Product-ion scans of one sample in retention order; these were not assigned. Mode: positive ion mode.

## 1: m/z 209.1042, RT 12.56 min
79.0541 40 | 81.0697 23 | 91.0546 65 | 93.0696 27 | 105.0695 42 | 107.0476 18 | 107.0848 22 | 117.0685 34 | 119.0844 16 | 130.0770 19 | 135.0444 57 | 135.1171 19 | 145.0998 100 | 147.0826 20

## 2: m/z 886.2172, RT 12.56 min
131.0485 100 | 132.0510 12 | 287.0517 3 | 435.1047 89 | 436.1117 26 | 437.1155 4 | 437.1854 3

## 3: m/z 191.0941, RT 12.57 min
77.0380 21 | 79.0536 53 | 81.0677 18 | 91.0546 100 | 93.0703 37 | 105.0702 59 | 115.0523 18 | 117.0697 67 | 119.0843 31 | 130.0781 23 | 135.0427 92 | 143.0848 20 | 145.1007 78 | 147.0806 25

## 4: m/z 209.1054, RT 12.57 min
79.0538 38 | 81.0724 17 | 91.0539 89 | 93.0682 34 | 105.0702 50 | 107.0484 30 | 117.0709 29 | 119.0870 23 | 130.0757 19 | 135.0437 65 | 145.1005 100 | 146.1033 16 | 147.0821 17 | 191.1095 19

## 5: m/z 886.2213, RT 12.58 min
131.0487 100 | 132.0502 8 | 287.0623 3 | 287.1365 3 | 435.1075 94 | 436.1077 21 | 437.1032 5

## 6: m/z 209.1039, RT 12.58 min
67.0533 22 | 79.0549 34 | 81.0687 25 | 91.0543 78 | 93.0704 33 | 105.0691 61 | 107.0480 16 | 107.0833 17 | 117.0699 37 | 119.0861 31 | 135.0441 57 | 135.1156 13 | 145.1001 100 | 147.0770 18

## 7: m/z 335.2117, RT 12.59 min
81.0714 16 | 91.0539 19 | 105.0693 17 | 107.0858 18 | 109.0994 26 | 135.0414 15 | 145.1015 50 | 159.1138 16 | 163.1077 16 | 173.0955 20 | 191.1075 100 | 192.1089 15 | 209.1499 20 | 299.1957 15

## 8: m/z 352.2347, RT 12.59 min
91.0532 8 | 105.0709 5 | 107.0827 5 | 133.1016 6 | 135.1167 4 | 145.1011 30 | 146.1054 3 | 163.1112 10 | 173.0974 8 | 191.1065 100 | 192.1143 9 | 209.1185 8 | 209.1511 12 | 299.2017 7

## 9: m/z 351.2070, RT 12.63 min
91.0549 10 | 105.0696 12 | 107.0848 11 | 121.0995 17 | 137.0926 10 | 145.1003 41 | 147.1115 9 | 161.1326 9 | 163.1087 10 | 173.0979 13 | 173.1328 9 | 191.1075 100 | 192.1100 10 | 207.1343 10

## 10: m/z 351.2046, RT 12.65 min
79.0531 9 | 91.0558 9 | 105.0678 23 | 107.0838 11 | 109.1008 11 | 121.1004 12 | 133.0995 10 | 145.1013 40 | 163.1111 11 | 179.1378 15 | 191.1076 100 | 192.1063 11 | 207.1418 11 | 297.1891 10

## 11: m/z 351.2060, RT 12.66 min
91.0533 28 | 95.0832 16 | 105.0707 32 | 107.0856 15 | 121.1018 12 | 133.1013 14 | 145.0995 45 | 147.0818 13 | 161.1340 21 | 163.1107 15 | 173.0952 31 | 191.1062 100 | 192.1080 13 | 207.1331 21

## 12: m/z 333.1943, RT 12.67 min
81.0686 32 | 95.0861 20 | 105.0702 44 | 107.0828 42 | 119.0848 20 | 121.1004 32 | 131.0865 21 | 133.1019 29 | 145.1013 100 | 147.0815 34 | 161.1327 54 | 173.1185 22 | 179.1406 22 | 191.1062 51

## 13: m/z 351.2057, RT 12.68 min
91.0543 18 | 105.0698 17 | 107.0843 15 | 119.0864 14 | 121.1022 24 | 145.1005 62 | 147.0831 14 | 161.1336 17 | 163.1133 13 | 173.0942 14 | 179.1407 16 | 191.1060 100 | 192.1107 18 | 207.1381 27

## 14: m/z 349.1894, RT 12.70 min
81.0702 17 | 91.0539 17 | 105.0715 27 | 121.1030 24 | 133.0995 17 | 143.0858 15 | 145.1037 42 | 147.0825 15 | 147.1142 14 | 161.1320 23 | 163.1094 17 | 179.1404 17 | 191.1059 100 | 207.1361 15

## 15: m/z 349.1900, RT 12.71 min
93.0726 18 | 95.0841 18 | 105.0698 32 | 107.0870 21 | 109.0992 15 | 121.0996 19 | 135.1138 14 | 145.1025 32 | 147.0813 26 | 151.0754 27 | 161.0951 33 | 163.1112 16 | 173.0968 14 | 191.1071 100

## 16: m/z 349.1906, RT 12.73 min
91.0536 14 | 93.0714 15 | 95.0857 17 | 105.0689 35 | 119.0848 14 | 133.1030 25 | 135.0443 14 | 145.1013 53 | 147.0795 21 | 161.0947 26 | 163.1116 24 | 191.1084 100 | 209.1542 17 | 223.1368 18

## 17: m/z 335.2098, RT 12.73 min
81.0687 11 | 91.0535 26 | 93.0720 12 | 105.0714 12 | 109.1015 13 | 133.0996 11 | 135.0438 12 | 145.1004 72 | 147.0826 13 | 163.1128 13 | 173.0958 17 | 191.1078 100 | 192.1125 11 | 209.1528 18

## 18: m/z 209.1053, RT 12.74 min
67.0542 12 | 79.0534 27 | 81.0689 28 | 91.0547 69 | 93.0687 37 | 105.0698 53 | 107.0515 13 | 107.0864 11 | 117.0708 26 | 119.0861 15 | 135.0424 56 | 145.1009 100 | 147.0813 20 | 149.0610 14

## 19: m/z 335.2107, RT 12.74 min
81.0707 11 | 91.0534 27 | 105.0703 15 | 107.0853 12 | 109.1018 18 | 133.0998 13 | 135.0440 12 | 135.1157 12 | 145.1000 69 | 163.1133 16 | 173.0941 16 | 191.1076 100 | 192.1107 11 | 209.1509 13

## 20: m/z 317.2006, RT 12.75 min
67.0541 20 | 93.0711 52 | 105.0712 41 | 107.0837 37 | 109.1005 68 | 119.0840 25 | 133.1000 20 | 135.1175 28 | 137.0940 19 | 145.1007 100 | 147.0799 36 | 163.1070 20 | 191.1388 30 | 209.1551 39

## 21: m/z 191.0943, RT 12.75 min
77.0388 22 | 79.0548 30 | 81.0683 19 | 91.0542 100 | 93.0697 27 | 103.0555 15 | 105.0695 65 | 107.0475 22 | 117.0699 53 | 119.0872 17 | 130.0776 27 | 135.0438 63 | 145.1017 53 | 147.0799 15

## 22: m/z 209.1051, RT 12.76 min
79.0529 54 | 81.0696 24 | 91.0536 100 | 93.0708 42 | 105.0701 66 | 107.0520 13 | 107.0835 21 | 117.0702 31 | 119.0845 25 | 130.0765 21 | 135.0436 64 | 145.1013 97 | 147.0824 17 | 191.1057 17

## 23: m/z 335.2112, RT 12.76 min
81.0697 11 | 91.0533 26 | 105.0696 15 | 109.1003 18 | 135.0424 15 | 145.1010 65 | 146.1045 10 | 147.0788 10 | 163.1118 17 | 173.0950 15 | 191.1061 100 | 192.1095 12 | 209.1536 15 | 299.1989 10

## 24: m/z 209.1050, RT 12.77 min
67.0549 13 | 79.0541 24 | 81.0701 23 | 91.0540 65 | 93.0705 27 | 105.0705 43 | 117.0702 37 | 119.0870 24 | 130.0778 12 | 135.0441 56 | 135.1159 15 | 145.1011 100 | 146.1037 14 | 147.0775 20

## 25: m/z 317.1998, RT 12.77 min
91.0557 21 | 93.0712 28 | 95.0868 21 | 105.0688 25 | 107.0843 29 | 109.0996 68 | 119.0860 21 | 121.0988 24 | 135.1152 38 | 145.1018 100 | 147.0794 43 | 163.1159 21 | 191.1075 21 | 209.1522 27

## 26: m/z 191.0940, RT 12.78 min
77.0389 15 | 79.0537 44 | 81.0714 13 | 91.0536 100 | 93.0712 27 | 105.0697 62 | 107.0489 15 | 107.0850 12 | 117.0703 56 | 119.0884 14 | 130.0778 25 | 135.0437 70 | 145.1016 67 | 147.0799 18

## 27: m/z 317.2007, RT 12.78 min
81.0692 31 | 93.0703 28 | 105.0685 28 | 107.0844 32 | 109.1016 74 | 119.0859 32 | 121.1024 29 | 133.0992 31 | 135.1161 26 | 145.1019 100 | 147.0803 34 | 163.1113 28 | 191.1419 25 | 209.1518 33

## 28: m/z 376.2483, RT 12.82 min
76.0418 10 | 81.0755 12 | 109.1008 9 | 191.1086 23 | 209.1285 40 | 218.1209 10 | 275.1729 21 | 292.1985 60 | 293.1913 64 | 294.1787 15 | 294.2162 10 | 302.1888 100 | 303.1889 33 | 358.2521 13

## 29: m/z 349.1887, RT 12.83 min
93.0699 12 | 95.0852 12 | 105.0698 21 | 119.0863 11 | 133.0990 12 | 145.0999 57 | 147.0789 16 | 161.0959 16 | 173.0929 15 | 191.1081 100 | 209.1529 12 | 223.1314 14 | 239.1770 12 | 299.1994 15

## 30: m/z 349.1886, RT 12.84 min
81.0694 22 | 91.0531 15 | 93.0692 15 | 95.0857 16 | 105.0694 34 | 145.1011 56 | 147.0798 16 | 161.0935 19 | 163.1101 19 | 173.0944 17 | 183.1194 17 | 191.1065 100 | 209.1518 17 | 299.2068 15

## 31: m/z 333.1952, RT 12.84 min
91.0529 23 | 93.0688 16 | 95.0857 14 | 105.0688 23 | 107.0848 19 | 109.0999 29 | 119.0844 18 | 133.1003 15 | 145.1015 100 | 147.0816 26 | 161.0960 22 | 173.0964 18 | 191.1065 87 | 209.1502 14

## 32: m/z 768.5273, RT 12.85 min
131.0526 3 | 191.1047 3 | 209.1149 3 | 243.2841 3 | 376.2605 100 | 376.4605 3 | 377.2600 31 | 378.2586 4 | 383.2904 3 | 393.2891 64 | 393.4212 4 | 394.2828 23 | 395.2795 3 | 395.3496 3

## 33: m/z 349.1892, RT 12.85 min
81.0698 25 | 91.0539 16 | 95.0856 14 | 105.0701 37 | 107.0859 17 | 135.1176 15 | 145.1005 41 | 147.0804 18 | 161.0956 17 | 183.1162 15 | 191.1064 100 | 223.1298 26 | 239.1824 16 | 285.1776 18

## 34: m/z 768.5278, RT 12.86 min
195.1457 3 | 209.1159 2 | 376.2589 100 | 377.2649 23 | 378.2540 6 | 393.2848 71 | 394.2889 27 | 395.3177 5 | 506.3026 3 | 761.1020 3

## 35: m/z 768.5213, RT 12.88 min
191.1046 5 | 209.1043 3 | 376.2585 100 | 377.2602 23 | 378.2602 7 | 393.2827 71 | 394.2812 26 | 395.2800 4 | 530.2249 3

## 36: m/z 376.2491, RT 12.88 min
125.0745 7 | 208.1421 9 | 209.1294 65 | 210.1298 6 | 218.1298 15 | 219.1541 6 | 221.1618 6 | 275.1778 16 | 292.2027 75 | 293.1889 77 | 294.1877 9 | 302.1881 100 | 303.1906 24 | 358.2463 17

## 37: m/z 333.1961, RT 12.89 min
81.0680 24 | 91.0535 33 | 93.0689 28 | 105.0703 35 | 107.0877 32 | 109.1003 28 | 119.0849 21 | 133.1006 22 | 145.1009 100 | 147.0794 71 | 161.0954 45 | 163.1088 22 | 189.0897 25 | 191.1048 78

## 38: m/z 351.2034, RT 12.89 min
81.0700 14 | 91.0556 30 | 121.1010 22 | 133.1007 26 | 135.1127 16 | 145.1018 49 | 146.1007 13 | 147.1198 14 | 151.0741 16 | 161.1328 19 | 163.1126 17 | 179.1461 17 | 191.1060 100 | 192.1134 13

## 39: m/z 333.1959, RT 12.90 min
81.0682 32 | 91.0552 49 | 93.0697 24 | 105.0693 39 | 107.0870 23 | 119.0854 29 | 133.1006 32 | 145.1022 88 | 147.0793 63 | 153.0889 28 | 161.0987 35 | 161.1303 31 | 173.0958 23 | 191.1065 100

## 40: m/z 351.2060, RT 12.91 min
81.0694 18 | 91.0546 22 | 105.0689 24 | 121.1016 17 | 133.1029 18 | 145.0990 63 | 147.0797 16 | 151.0757 16 | 161.1314 27 | 163.1139 17 | 173.0968 16 | 179.1432 21 | 191.1093 100 | 207.1388 21

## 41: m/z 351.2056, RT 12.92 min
91.0539 23 | 95.0841 15 | 105.0696 31 | 107.0870 15 | 121.1013 25 | 133.0993 14 | 135.1161 16 | 145.1024 72 | 161.1328 13 | 163.1154 22 | 179.1440 15 | 191.1064 100 | 192.1103 13 | 207.1353 18

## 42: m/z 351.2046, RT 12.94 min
81.0678 11 | 91.0530 21 | 105.0690 25 | 121.1010 18 | 131.0854 12 | 145.1009 50 | 161.0971 11 | 161.1318 14 | 163.1109 19 | 173.0989 14 | 179.1411 12 | 191.1065 100 | 192.1076 13 | 207.1371 24

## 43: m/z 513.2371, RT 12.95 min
81.0681 21 | 147.0433 33 | 183.1182 20 | 189.0881 22 | 191.1054 44 | 209.1203 36 | 223.1313 88 | 224.1326 23 | 239.1849 19 | 285.1830 37 | 303.1937 83 | 331.1891 100 | 332.1913 27 | 349.1974 45

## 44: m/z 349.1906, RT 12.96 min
81.0690 21 | 91.0553 28 | 105.0681 43 | 133.0999 21 | 135.1173 26 | 145.1007 57 | 147.0809 20 | 161.0969 19 | 161.1298 25 | 163.1115 30 | 173.0941 20 | 179.1416 21 | 191.1059 100 | 207.1353 21

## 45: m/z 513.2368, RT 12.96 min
145.0988 14 | 147.0426 30 | 191.1062 38 | 209.1183 20 | 223.1355 95 | 224.1359 16 | 239.1773 13 | 285.1872 30 | 303.1955 68 | 313.1891 19 | 331.1887 100 | 332.2012 21 | 349.2017 34 | 350.2072 12

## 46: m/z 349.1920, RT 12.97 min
81.0693 24 | 91.0516 20 | 95.0847 15 | 105.0702 25 | 107.0841 15 | 121.1002 20 | 145.1021 55 | 161.0972 17 | 161.1299 21 | 163.1090 14 | 189.0905 16 | 191.1064 100 | 207.1373 22 | 223.1317 19

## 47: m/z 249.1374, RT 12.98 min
83.0500 62 | 85.0611 9 | 91.0558 6 | 95.0126 100 | 96.0187 6 | 97.0665 6 | 105.0696 5 | 119.0840 9 | 121.1000 13 | 129.0688 7 | 147.0806 33

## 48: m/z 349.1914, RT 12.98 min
81.0680 35 | 93.0707 27 | 95.0843 25 | 105.0699 54 | 131.0865 24 | 135.1176 37 | 143.0841 23 | 145.1015 67 | 147.0837 23 | 161.0970 27 | 161.1258 23 | 163.1119 25 | 191.1061 100 | 207.1382 22

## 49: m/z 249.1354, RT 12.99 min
81.0459 4 | 83.0496 27 | 91.0498 5 | 95.0133 100 | 96.0167 7 | 103.0592 7 | 107.0628 8 | 119.0883 12 | 121.1005 7 | 129.0684 8 | 145.1059 5 | 147.0817 19 | 148.0742 5 | 195.0880 5

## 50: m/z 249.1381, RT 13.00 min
83.0482 47 | 84.0530 5 | 91.0514 7 | 93.0711 6 | 95.0121 100 | 96.0200 8 | 97.0634 6 | 105.0814 6 | 118.0949 5 | 119.0840 18 | 121.0982 5 | 122.1035 4 | 131.0837 5 | 147.0795 21

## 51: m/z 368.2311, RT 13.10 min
91.0524 18 | 105.0724 23 | 133.1049 12 | 145.1026 35 | 147.1157 14 | 163.1100 16 | 179.1418 16 | 191.1062 100 | 207.1375 20 | 208.1396 15 | 223.1299 14 | 287.1985 13 | 297.1897 16 | 315.2030 16

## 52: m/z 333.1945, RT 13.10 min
91.0544 14 | 93.0685 14 | 105.0700 24 | 107.0844 12 | 109.1012 10 | 119.0843 10 | 121.1001 11 | 123.0791 10 | 133.0993 15 | 135.1165 14 | 145.1017 100 | 147.0818 17 | 173.0963 18 | 191.1059 36

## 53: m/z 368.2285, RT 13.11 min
91.0537 21 | 105.0685 32 | 121.1009 22 | 135.1150 15 | 145.1010 66 | 161.1370 16 | 163.1106 16 | 173.0976 16 | 179.1390 22 | 191.1046 100 | 207.1348 33 | 287.1963 21 | 297.1898 20 | 315.1937 29

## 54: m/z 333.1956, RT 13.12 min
81.0689 12 | 91.0550 19 | 93.0710 11 | 105.0700 21 | 107.0860 10 | 119.0853 10 | 121.1003 14 | 135.1168 13 | 145.1010 100 | 146.1027 10 | 161.1307 10 | 163.1093 19 | 173.0961 19 | 191.1075 51

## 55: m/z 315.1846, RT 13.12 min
79.0522 13 | 93.0703 27 | 105.0710 32 | 109.0999 12 | 119.0851 13 | 121.0996 20 | 133.0996 14 | 135.1149 20 | 145.1024 100 | 147.0788 41 | 147.1119 18 | 163.1058 20 | 191.1043 15 | 207.1369 17

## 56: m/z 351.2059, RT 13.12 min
91.0533 18 | 105.0689 26 | 107.0823 13 | 121.1022 18 | 135.1135 14 | 143.0826 9 | 145.1014 58 | 161.1310 29 | 163.1103 21 | 173.0949 10 | 179.1439 20 | 191.1067 100 | 192.1093 15 | 207.1403 15

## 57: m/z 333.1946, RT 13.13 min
81.0695 11 | 91.0546 19 | 93.0703 14 | 105.0700 23 | 107.0842 18 | 109.0995 13 | 117.0700 11 | 121.1006 14 | 133.1016 9 | 135.0439 10 | 145.1004 100 | 163.1115 17 | 173.0961 22 | 191.1066 63

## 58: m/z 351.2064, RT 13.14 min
91.0547 20 | 105.0702 26 | 121.1005 24 | 135.1155 15 | 145.1019 81 | 146.1048 17 | 147.0818 12 | 161.1348 28 | 163.1111 23 | 179.1435 17 | 191.1068 100 | 192.1095 16 | 207.1375 25 | 297.1807 15

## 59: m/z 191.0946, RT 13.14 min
67.0538 12 | 77.0398 13 | 79.0543 39 | 81.0716 14 | 91.0538 100 | 93.0693 31 | 105.0693 55 | 107.0494 17 | 117.0699 60 | 119.0874 17 | 130.0772 23 | 135.0435 51 | 145.1013 62 | 147.0777 21

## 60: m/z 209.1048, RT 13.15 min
67.0546 18 | 79.0538 27 | 81.0684 32 | 85.0648 40 | 91.0539 65 | 93.0687 45 | 105.0706 78 | 107.0853 40 | 117.0675 37 | 119.0863 19 | 121.0975 17 | 135.0451 52 | 145.0986 100 | 147.0830 19

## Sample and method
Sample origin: Eremophila aureivisca
Acquired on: micrOTOF-Q II
Run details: phylogenetic clade: h; setting: eremean; material: leaf extract
Study: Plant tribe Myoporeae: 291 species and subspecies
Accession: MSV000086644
